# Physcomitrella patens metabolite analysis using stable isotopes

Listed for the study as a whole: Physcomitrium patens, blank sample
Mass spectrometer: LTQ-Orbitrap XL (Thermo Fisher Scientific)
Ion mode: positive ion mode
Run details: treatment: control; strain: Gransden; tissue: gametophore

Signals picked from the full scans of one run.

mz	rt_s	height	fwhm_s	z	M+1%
360.141	415	2.1e5	10	-	-
254.160	415	2.0e5	6	-	-
318.131	415	1.9e5	12	-	-
197.113	415	1.9e5	8	-	-
372.132	415	1.8e5	6	-	-
257.077	415	1.8e5	11	-	-
222.079	415	1.7e5	12	-	-
196.118	415	1.7e5	8	-	-
194.048	415	1.7e5	6	-	-
192.087	415	1.7e5	8	-	-
551.175	415	1.7e5	15	-	-
351.078	415	1.5e5	10	-	-
384.132	415	1.5e5	8	-	-
222.061	415	1.5e5	9	-	-
746.249	415	1.4e5	12	-	-
198.200	415	1.4e5	17	-	-
663.198	415	1.4e5	13	-	-
276.155	415	1.4e5	6	-	-
188.629	415	1.3e5	15	-	-
414.197	416	6.8e5	8	-	-
622.255	416	6.6e5	8	1	23
798.288	416	5.5e5	8	1	30
618.224	416	4.5e5	6	-	-
666.283	416	3.9e5	10	-	-
235.092	416	3.7e5	10	-	-
197.081	416	3.5e5	15	-	-
784.308	416	3.5e5	6	-	-
379.081	416	3.2e5	12	-	-
342.139	416	3.0e5	10	-	-
416.213	416	3.0e5	6	-	-
400.181	416	2.9e5	5	-	-
534.149	416	2.8e5	11	1	21
120.066	416	2.6e5	22	-	-
202.180	416	2.5e5	8	-	-
170.081	416	2.4e5	10	-	-
486.137	416	2.2e5	6	-	-
860.288	416	2.0e5	15	-	-
147.076	416	1.8e5	38	-	-
247.129	416	1.8e5	12	-	-
474.218	416	1.7e5	6	-	-
946.361	416	1.6e5	8	-	-
526.149	416	1.6e5	10	-	-
578.647	416	1.5e5	8	-	-
492.183	416	1.4e5	13	-	-
802.319	418	3.3e5	6	-	-
458.187	418	2.1e5	7	-	-
188.092	418	1.6e5	15	-	-
396.150	418	1.6e5	10	-	-
515.147	418	1.4e5	15	-	-
698.235	420	8.5e5	27	1	22
268.104	420	1.8e5	12	-	-
414.124	420	1.8e5	31	-	-
135.065	420	1.6e5	24	-	-
181.134	420	1.5e5	11	-	-
1040.352	420	1.4e5	15	-	-
719.164	421	3.1e5	26	1	25
715.133	421	2.7e5	17	-	-
518.172	421	2.3e5	33	-	-
172.060	421	1.4e5	14	-	-
236.076	421	1.3e5	17	-	-
367.081	423	1.9e5	12	-	-
356.137	425	7.9e5	16	1	15
292.133	425	6.6e5	14	1	10
196.141	425	4.9e5	19	2	20
177.647	425	3.4e5	23	2	17
328.103	425	3.3e5	14	1	18
356.178	425	3.3e5	14	2	37
155.136	425	3.0e5	20	2	15
188.133	425	2.5e5	20	-	-
418.156	425	1.5e5	47	-	-
215.139	425	1.3e5	30	-	-
358.193	427	2.5e5	19	2	36
274.092	427	1.5e5	18	-	-
344.091	432	1.9e5	20	1	17
160.060	434	2.7e5	11	-	-
212.125	435	5.6e5	7	-	-
250.038	435	5.2e5	14	1	11
576.159	437	4.5e5	13	1	20
580.191	439	5.7e5	14	1	25
260.161	439	3.8e5	13	1	12
294.118	439	1.3e5	22	-	-
241.155	441	8.2e5	26	1	12
297.265	441	3.8e5	18	1	19
212.125	443	8.8e5	15	2	25
149.136	443	8.1e5	19	-	-
173.147	443	2.9e5	15	2	20
423.243	443	2.1e5	20	1	20
149.638	443	1.6e5	17	-	-
361.153	445	4.1e5	53	1	17
301.085	445	1.3e5	19	-	-
158.092	446	2.5e5	13	-	-
531.065	446	1.3e5	37	1	16
150.058	450	3.6e5	15	-	-
170.081	458	3.4e5	36	1	9
314.145	460	3.5e5	75	1	13
402.161	460	2.0e5	74	1	14
626.250	462	1.4e5	41	1	30
230.990	464	6.9e5	27	1	7
305.063	466	5.3e5	71	-	-
267.107	466	2.3e5	80	1	12
105.055	468	1.9e5	22	1	4
193.034	470	2.9e5	29	1	7
175.024	470	1.6e5	27	1	5
101.060	479	2.7e5	15	-	-
156.144	483	1.8e5	33	2	22
101.060	490	2.4e5	67	-	-
118.086	498	6.1e5	15	-	-
152.071	498	1.5e5	23	-	-
312.165	501	3.5e5	74	1	13
322.970	509	4.2e5	34	1	9
574.165	509	1.8e5	117	1	22
293.008	509	1.4e5	39	1	10
118.086	511	8.7e5	17	-	-
229.975	511	1.7e5	97	1	7
382.134	515	2.3e5	85	-	-
311.281	526	1.7e5	103	1	17
384.186	526	1.5e5	47	1	18
130.050	530	4.1e5	32	-	-
130.050	546	8.7e5	9	1	6
130.050	554	9.2e5	27	1	5
124.039	554	2.8e5	7	1	8
274.176	561	4.1e5	59	1	14
667.229	566	1.5e5	49	1	26
325.113	568	2.2e5	25	1	13
684.256	570	3.8e5	25	1	28
130.050	577	4.2e5	9	-	-
130.050	582	4.2e5	21	-	-
277.103	582	2.5e5	31	1	11
330.139	596	3.4e5	19	1	13
141.959	601	1.3e5	87	1	3
195.088	608	1.6e5	266	-	-
405.162	613	8.6e5	9	1	14
684.256	615	4.3e5	11	1	26
487.166	615	2.1e5	15	1	18
505.176	615	1.4e5	15	1	19
124.039	617	3.6e5	6	-	-
177.039	620	8.3e5	8	-	-
846.309	620	6.5e5	8	1	35
829.282	620	6.5e5	8	1	33
522.203	620	3.7e5	6	1	20
325.113	620	2.7e5	17	1	13
145.050	620	1.4e5	60	-	-
167.093	620	1.3e5	8	-	-
141.018	622	5.6e5	6	-	-
178.043	622	5.2e5	7	1	14
150.058	622	4.9e5	6	-	-
384.150	622	4.7e5	6	1	16
146.092	622	4.0e5	6	-	-
649.219	622	3.9e5	8	1	22
348.070	622	3.6e5	6	-	-
189.123	622	2.9e5	7	-	-
715.133	622	2.9e5	7	-	-
224.095	622	2.8e5	6	-	-
152.057	622	2.8e5	6	-	-
263.087	622	2.8e5	6	-	-
811.272	622	2.5e5	8	1	27
203.139	622	2.3e5	7	-	-
991.335	622	2.1e5	7	1	33
637.219	622	2.1e5	6	-	-
220.118	622	1.9e5	6	-	-
667.229	622	1.7e5	8	1	16
233.113	622	1.6e5	6	-	-
366.052	622	1.6e5	6	-	-
244.093	622	1.4e5	8	-	-
291.130	622	1.4e5	6	-	-
219.134	622	1.3e5	14	-	-
152.071	624	6.5e5	7	1	9
501.145	624	6.4e5	7	-	-
344.134	624	5.2e5	7	-	-
377.048	624	4.8e5	12	1	12
149.100	624	4.5e5	7	-	-
207.005	624	3.5e5	7	-	-
490.156	624	3.3e5	5	-	-
297.192	624	2.9e5	7	-	-
250.038	624	2.4e5	9	1	8
131.034	624	2.2e5	12	-	-
236.077	624	1.5e5	7	-	-
351.122	624	1.5e5	7	-	-
182.147	624	1.4e5	5	-	-
856.257	624	1.4e5	5	-	-
217.523	624	1.3e5	9	2	20
332.562	624	1.3e5	9	-	-
290.135	624	1.3e5	7	-	-
566.165	625	5.2e5	12	1	21
518.172	625	3.5e5	9	1	18
379.081	625	2.6e5	7	-	-
139.050	625	1.4e5	7	-	-
130.050	627	2.6e5	65	-	-
182.081	629	8.1e5	10	-	-
406.146	631	1.5e5	12	1	15
193.034	638	4.7e5	15	1	6
230.990	638	3.9e5	12	1	8
175.024	638	3.4e5	10	1	6
287.980	638	1.5e5	17	1	10
360.140	640	1.5e5	12	1	16
374.108	640	1.4e5	15	1	18
438.981	640	1.3e5	12	1	13
256.129	642	8.1e5	12	1	12
346.124	642	5.4e5	12	1	14
278.573	650	2.3e5	16	2	18
